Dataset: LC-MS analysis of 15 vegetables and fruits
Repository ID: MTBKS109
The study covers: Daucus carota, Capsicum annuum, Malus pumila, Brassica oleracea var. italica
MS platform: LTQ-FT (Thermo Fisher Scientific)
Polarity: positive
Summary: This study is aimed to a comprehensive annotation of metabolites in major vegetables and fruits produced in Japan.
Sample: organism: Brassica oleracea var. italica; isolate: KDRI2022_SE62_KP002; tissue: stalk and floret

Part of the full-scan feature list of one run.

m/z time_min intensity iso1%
473.202 42.50 2.1e5 22
633.201 42.50 1.6e5 -
737.229 42.66 1.5e5 -
438.238 42.77 7.1e7 28
292.202 42.77 5.2e5 15
673.218 42.77 3.0e5 -
675.749 42.77 2.3e5 -
674.483 42.77 2.1e5 -
614.739 42.77 2.1e5 -
747.083 42.77 2.0e5 -
612.645 42.77 1.8e5 -
843.096 42.77 1.7e5 -
671.961 42.77 1.6e5 -
748.640 42.77 1.5e5 -
438.194 42.82 4.6e5 -
438.330 42.82 1.6e5 -
438.145 42.82 1.3e5 -
839.260 42.94 1.8e6 44
348.166 42.94 1.7e6 16
869.270 43.04 1.4e6 43
529.298 43.04 3.6e5 30
707.218 43.04 2.0e5 36
697.161 43.10 2.0e5 -
369.118 43.18 2.1e5 17
627.157 43.26 1.8e5 -
718.274 43.33 2.3e5 33
468.249 43.33 2.2e5 -
839.261 43.41 3.1e5 -
737.229 43.41 2.5e5 37
809.249 43.53 2.1e5 44
405.212 43.53 1.4e5 22
869.270 43.57 2.2e5 40
707.218 43.73 2.0e5 34
673.322 43.87 4.8e6 44
362.182 43.95 4.3e5 -
733.344 44.11 7.7e5 44
469.124 44.11 6.2e5 21
517.155 44.18 5.7e5 24
758.250 44.18 1.9e5 39
703.333 44.26 6.4e5 44
